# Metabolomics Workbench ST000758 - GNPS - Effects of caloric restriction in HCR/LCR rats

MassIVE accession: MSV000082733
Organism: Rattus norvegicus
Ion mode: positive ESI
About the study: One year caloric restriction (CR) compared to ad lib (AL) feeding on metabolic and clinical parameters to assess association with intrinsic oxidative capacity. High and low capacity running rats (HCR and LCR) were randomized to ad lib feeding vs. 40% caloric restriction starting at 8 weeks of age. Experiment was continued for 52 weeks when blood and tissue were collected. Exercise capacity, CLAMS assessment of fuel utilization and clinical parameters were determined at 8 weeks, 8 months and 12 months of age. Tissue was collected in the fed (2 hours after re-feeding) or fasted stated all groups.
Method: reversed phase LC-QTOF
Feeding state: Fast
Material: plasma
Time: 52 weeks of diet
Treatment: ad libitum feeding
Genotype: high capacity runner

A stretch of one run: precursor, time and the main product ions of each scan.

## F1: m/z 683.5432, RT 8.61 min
93.076  12; 123.120  14; 133.100  14; 135.117  33; 147.119  13
161.135  36; 175.150  44; 277.208  16; 277.222  16; 279.195  47
280.201  34; 287.296  43; 297.198  16; 297.231  22; 315.192  56
367.338  63; 369.352  399; 370.357  281; 371.359  12; 383.368  37
666.464  40; 666.536  32; 666.618  24; 683.539  999

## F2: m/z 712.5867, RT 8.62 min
161.133  33; 369.352  981; 383.368  144; 677.587  50; 712.583  999

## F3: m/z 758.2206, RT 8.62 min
147.066  11; 149.044  6; 184.074  14; 207.032  8; 221.085  36
266.999  7; 281.051  137; 295.099  7; 299.063  30; 326.965  12
341.017  77; 355.070  54; 359.025  11; 369.357  17; 400.982  6
415.037  53; 429.089  82; 503.108  128; 563.075  6; 758.221  999

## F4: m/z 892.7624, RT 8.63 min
265.255  8; 277.214  27; 369.352  42; 477.358  15; 491.367  26
493.394  14; 547.453  12; 549.486  21; 563.504  153; 575.468  125
589.488  45; 593.437  21; 595.452  9; 601.484  64; 601.522  11
615.500  156; 619.460  17; 733.595  127; 774.654  10; 839.711  32
857.723  215; 857.767  8; 874.670  9; 874.745  9; 875.672  31
875.713  30; 889.864  20; 892.751  999

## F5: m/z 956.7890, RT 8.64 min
489.362  25; 575.504  17; 576.508  18; 577.517  87; 578.526  18
601.519  19; 602.529  14; 603.531  104; 615.501  21; 627.533  27
639.495  52; 641.510  28; 647.501  20; 664.501  18; 665.512  61
769.628  16; 771.614  37; 773.629  15; 783.655  14; 797.631  40
821.666  37; 823.676  17; 903.740  326; 921.749  295; 935.732  23
939.700  15; 939.750  39; 956.782  999

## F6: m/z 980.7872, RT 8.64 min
307.207  10; 339.292  9; 463.344  12; 599.499  10; 601.518  25
602.530  14; 603.534  152; 615.494  10; 641.511  8; 647.508  11
651.538  18; 661.477  11; 663.502  51; 665.511  32; 757.608  9
793.639  8; 795.664  16; 797.640  12; 805.628  11; 807.645  10
821.638  9; 835.676  9; 927.744  128; 945.751  158; 962.767  12
963.716  11; 963.756  24; 980.779  999

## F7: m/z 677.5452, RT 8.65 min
147.116  48; 149.135  37; 151.147  31; 161.134  88; 189.166  58
201.166  46; 229.156  64; 243.212  32; 273.184  78; 287.269  57
291.198  101; 295.226  90; 295.237  31; 309.206  116; 309.246  32
369.352  999; 370.346  42; 370.370  35; 377.323  42; 383.333  47
383.366  259; 395.323  79; 397.310  43; 659.545  37; 659.616  37
659.649  47; 660.543  62; 675.409  38

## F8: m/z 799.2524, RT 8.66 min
59.063  87; 102.128  16; 113.133  19; 119.030  17; 149.023  117
150.026  36; 167.033  69; 184.075  79; 261.147  30; 279.159  59
280.167  31; 369.354  33; 370.349  36; 391.283  508; 392.289  386
408.318  20; 543.413  31; 577.510  31; 606.553  58; 702.539  20
739.530  67; 782.575  43; 799.247  999

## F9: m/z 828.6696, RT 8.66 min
184.074  62; 313.276  22; 339.289  21; 369.353  23; 489.361  32
527.374  29; 529.388  110; 531.412  23; 555.405  242; 577.518  490
793.642  24; 810.718  41; 811.646  616; 828.676  999

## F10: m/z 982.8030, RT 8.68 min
339.286  47; 369.351  68; 517.383  47; 575.503  45; 577.515  148
601.517  71; 603.532  340; 604.538  97; 605.539  92; 621.487  103
629.549  83; 645.485  44; 647.506  118; 663.494  93; 664.506  47
665.504  172; 673.522  58; 691.524  48; 795.641  67; 809.661  81
816.566  67; 847.680  48; 849.687  97; 922.706  78; 929.755  999
933.718  61; 947.760  900; 965.755  130

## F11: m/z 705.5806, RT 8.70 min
147.117  17; 161.133  18; 301.219  23; 319.225  29; 335.220  21
336.225  27; 337.237  131; 369.352  515; 370.356  64; 371.360  24
687.574  22; 688.575  19; 705.576  999

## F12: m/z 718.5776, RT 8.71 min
315.193  42; 333.206  197; 369.352  999; 683.539  153; 701.550  316
718.573  591

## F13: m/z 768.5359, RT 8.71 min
88.114  999; 369.352  799; 495.405  47; 766.217  46; 768.538  367

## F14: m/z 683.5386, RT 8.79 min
95.087  11; 147.126  14; 161.133  36; 179.179  12; 217.182  12
233.225  21; 245.216  12; 247.265  12; 257.221  16; 259.240  13
261.266  13; 315.195  76; 367.341  30; 369.353  346; 369.885  11
370.349  47; 370.363  11; 371.354  40; 372.358  38; 623.276  15
648.595  15; 648.620  15; 665.659  61; 666.454  15; 666.479  15
683.537  999

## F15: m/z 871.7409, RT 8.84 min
151.114  6; 184.071  17; 277.215  34; 339.292  7; 369.353  20
491.391  6; 559.474  7; 560.476  12; 562.485  7; 572.433  8
577.518  102; 579.538  6; 589.485  120; 597.473  9; 598.471  7
602.516  9; 603.529  5; 612.475  7; 615.497  170; 747.602  24
757.630  6; 784.571  9; 836.696  6; 853.716  40; 853.774  9
854.696  89; 868.948  10; 871.732  999

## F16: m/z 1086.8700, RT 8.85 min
293.211  148; 311.223  205; 369.352  999; 391.283  43; 679.563  299
696.592  550; 1086.867  384

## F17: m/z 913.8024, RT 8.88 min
597.489  47; 598.490  101; 600.505  43; 878.732  999

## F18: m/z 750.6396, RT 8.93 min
161.133  37; 301.216  55; 319.225  96; 369.353  250; 370.356  66
383.369  32; 397.383  999; 633.642  33; 651.653  35; 715.599  101
733.612  41; 750.632  601

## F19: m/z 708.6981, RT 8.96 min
59.063  82; 261.261  10; 302.226  7; 367.336  57; 368.339  139
368.367  21; 369.346  95; 370.352  12; 371.358  19; 372.366  23
381.349  7; 386.350  15; 387.354  15; 409.333  34; 411.362  17
435.352  29; 463.378  7; 563.498  15; 575.508  17; 577.509  8
603.539  17; 632.635  57; 650.656  9; 673.586  9; 690.603  16
691.586  15; 706.417  8; 708.699  999

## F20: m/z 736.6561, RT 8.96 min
301.217  37; 319.228  36; 369.352  186; 383.368  999; 683.577  38
701.582  106; 719.589  79

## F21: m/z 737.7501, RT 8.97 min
59.064  16; 88.113  324; 147.117  14; 161.134  13; 264.269  25
319.225  13; 337.238  10; 369.354  36; 370.358  46; 383.368  175
384.371  220; 580.479  10; 632.632  182; 650.642  82; 702.583  36
720.511  12; 720.607  12; 735.335  10; 737.748  999

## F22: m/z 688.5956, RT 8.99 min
109.102  33; 135.120  37; 147.113  48; 151.152  33; 161.132  92
233.235  73; 258.235  51; 287.307  36; 302.228  42; 313.285  56
319.224  85; 320.235  48; 367.336  999; 369.350  692; 370.358  713
371.357  178; 371.380  82; 383.334  42; 384.333  40; 670.555  83
671.502  41; 671.556  136; 671.584  90; 671.614  41; 686.333  42

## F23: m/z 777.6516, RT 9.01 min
59.063  475; 74.098  140; 88.112  557; 89.117  148; 95.089  79
102.133  82; 149.134  74; 179.177  108; 184.072  137; 273.253  268
355.076  153; 367.185  155; 369.350  693; 370.355  802; 376.813  79
387.272  120; 700.535  241; 700.558  609; 700.587  215; 709.381  999
717.595  326; 742.771  221; 760.642  279; 775.114  113

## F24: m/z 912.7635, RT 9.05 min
573.487  72; 575.504  307; 577.515  37; 595.475  31; 597.487  49
601.515  51; 614.486  41; 615.487  56; 621.486  116; 859.714  36
877.728  999; 895.729  189; 912.757  797

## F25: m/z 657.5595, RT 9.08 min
149.139  31; 233.228  34; 293.210  47; 367.334  67; 368.338  49
369.351  999; 370.354  801; 440.380  106; 592.367  45; 622.563  235
657.568  382

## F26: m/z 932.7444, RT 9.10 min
293.210  121; 294.214  106; 491.372  142; 493.387  292; 531.407  113
533.419  274; 535.438  100; 559.434  96; 577.517  645; 578.523  169
579.528  192; 603.533  642; 604.539  331; 605.541  418; 613.484  172
615.496  304; 617.514  97; 630.479  158; 631.489  426; 632.495  734
633.501  999; 634.514  99; 635.517  142; 641.508  295; 879.745  284
893.721  164; 897.752  908; 915.750  477

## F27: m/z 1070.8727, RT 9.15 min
277.215  42; 367.331  243; 369.351  999; 383.334  42; 391.288  191
645.556  746; 663.448  36; 663.464  129; 663.583  51; 680.498  45
680.596  420; 680.641  37; 895.713  34; 1035.807  37; 1070.879  547

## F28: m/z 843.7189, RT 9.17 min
151.112  6; 179.142  7; 184.075  25; 189.131  6; 277.215  87
369.351  11; 370.361  6; 549.489  146; 561.452  67; 585.482  7
587.468  175; 589.482  121; 607.504  13; 615.500  103; 711.555  6
790.550  7; 825.693  6; 843.711  999

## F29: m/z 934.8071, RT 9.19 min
277.216  31; 369.352  22; 491.373  38; 495.403  16; 561.451  19
575.503  274; 577.517  63; 578.521  14; 589.482  50; 599.499  32
601.510  27; 603.457  15; 605.547  163; 613.479  27; 615.497  172
617.512  137; 629.476  19; 637.477  71; 643.526  70; 661.482  131
775.644  100; 799.687  23; 881.755  43; 899.766  248; 917.723  449
919.727  14; 934.799  999

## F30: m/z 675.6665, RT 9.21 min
360.353  273; 640.629  999; 675.666  127

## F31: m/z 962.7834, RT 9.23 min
277.217  18; 309.222  31; 339.289  25; 599.503  21; 601.518  378
613.480  26; 615.497  27; 623.501  38; 625.518  56; 645.491  55
647.498  30; 651.538  32; 663.502  25; 665.516  28; 927.744  534
944.767  21; 945.749  205; 962.779  999

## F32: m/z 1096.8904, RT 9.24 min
303.233  67; 367.336  74; 369.352  999; 391.283  116; 671.575  486
688.602  31; 706.612  374; 1096.890  245

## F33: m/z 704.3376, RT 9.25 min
161.132  31; 175.151  40; 301.214  51; 319.228  152; 365.320  49
369.350  999; 370.357  84; 383.332  167; 687.571  301

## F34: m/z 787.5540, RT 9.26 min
184.073  434; 185.079  58; 341.178  526; 359.191  999; 369.351  131
377.201  77; 419.206  36; 601.525  39; 602.516  50

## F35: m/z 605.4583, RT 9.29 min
95.091  11; 135.122  19; 147.119  16; 161.135  33; 189.162  11
201.169  12; 203.178  14; 205.120  12; 233.228  13; 237.186  70
259.242  23; 277.213  14; 289.213  19; 293.212  38; 303.236  58
317.241  32; 343.278  57; 355.342  12; 367.342  16; 369.351  346
411.327  13; 479.388  14; 493.397  15; 569.428  12; 587.441  61
587.611  13; 588.481  12; 605.456  999

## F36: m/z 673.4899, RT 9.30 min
147.117  44; 161.132  47; 162.135  30; 303.231  104; 304.236  79
305.238  36; 368.339  62; 369.351  526; 370.355  999; 371.358  730
638.616  104

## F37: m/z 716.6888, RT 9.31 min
59.063  215; 88.115  7; 175.147  7; 203.178  9; 297.255  13
317.211  21; 319.229  34; 331.230  9; 333.207  9; 369.349  46
370.353  28; 371.354  8; 381.352  70; 383.363  44; 383.379  7
395.369  16; 397.378  10; 609.249  7; 681.564  8; 698.561  12
699.496  8; 699.571  123; 716.691  999

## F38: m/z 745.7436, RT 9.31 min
59.063  60; 88.113  964; 383.365  52; 384.370  65; 745.741  999

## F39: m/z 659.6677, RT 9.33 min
360.350  76; 361.353  69; 369.353  61; 370.357  65; 641.632  999
659.662  40

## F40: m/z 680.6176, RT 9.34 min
295.227  19; 365.322  14; 369.353  130; 370.359  5; 383.332  166
495.268  8; 551.324  9; 607.396  11; 645.565  6; 662.671  22
663.455  38; 663.574  51; 678.442  8; 680.622  999

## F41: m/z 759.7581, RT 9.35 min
102.129  925; 184.074  999; 185.076  129; 369.351  308; 370.365  85
397.371  36; 398.384  49; 671.576  53; 696.581  75; 698.610  73
699.540  66; 699.569  57; 699.590  153; 741.708  43; 742.626  43
759.760  879

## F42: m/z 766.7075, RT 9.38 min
88.114  890; 102.129  999; 369.351  156; 370.351  44; 618.037  56
661.655  55; 731.570  93

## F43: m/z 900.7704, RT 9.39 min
277.216  72; 563.504  40; 589.519  160; 600.505  32; 601.485  148
603.500  124; 613.479  136; 615.498  116; 865.732  108; 883.741  999
900.760  794

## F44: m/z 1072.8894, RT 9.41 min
277.216  30; 279.230  35; 295.227  180; 296.230  121; 297.230  22
367.337  243; 369.352  722; 370.353  222; 371.361  64; 391.285  118
647.579  318; 663.569  143; 664.574  402; 665.579  382; 681.613  68
682.607  162; 971.843  35; 1072.875  999

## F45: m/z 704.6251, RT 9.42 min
161.133  32; 301.218  60; 319.228  366; 369.352  999; 687.570  283

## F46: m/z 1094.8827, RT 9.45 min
301.217  35; 319.227  409; 369.352  520; 687.571  999; 704.596  174
1094.877  292

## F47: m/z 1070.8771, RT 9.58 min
277.215  64; 295.227  367; 369.351  552; 663.446  58; 663.572  999
680.598  98; 1070.871  878

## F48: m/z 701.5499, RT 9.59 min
81.073  11; 135.118  17; 147.116  17; 149.131  12; 151.149  11
161.132  24; 175.150  16; 189.162  11; 243.211  12; 273.255  14
301.216  26; 303.233  34; 319.227  107; 333.207  204; 369.352  227
383.368  356; 397.382  27; 398.386  40; 399.391  27; 701.554  999

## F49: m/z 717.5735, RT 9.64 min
123.116  45; 147.119  36; 161.132  73; 176.152  35; 184.074  57
203.191  37; 233.219  67; 295.232  34; 302.221  34; 319.220  67
320.228  70; 321.229  32; 368.177  37; 369.350  714; 370.356  999
397.384  94; 398.387  238; 399.384  57; 402.361  80; 402.373  49
640.639  74; 700.585  43; 715.460  35

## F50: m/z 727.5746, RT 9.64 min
88.114  257; 205.083  220; 231.100  205; 245.119  169; 299.203  210
359.222  345; 369.352  295; 370.364  273; 371.349  195; 383.364  198
384.363  238; 467.414  190; 468.416  171; 482.428  273; 496.444  150
510.469  137; 538.509  141; 559.407  999; 561.422  519; 561.446  304
573.424  529; 575.441  301; 599.437  649; 599.461  149; 602.165  133
613.449  643; 692.614  142; 692.647  249

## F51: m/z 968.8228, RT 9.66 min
603.535  185; 605.551  61; 631.568  52; 649.518  64; 651.534  214
933.791  999; 951.797  31; 968.823  818
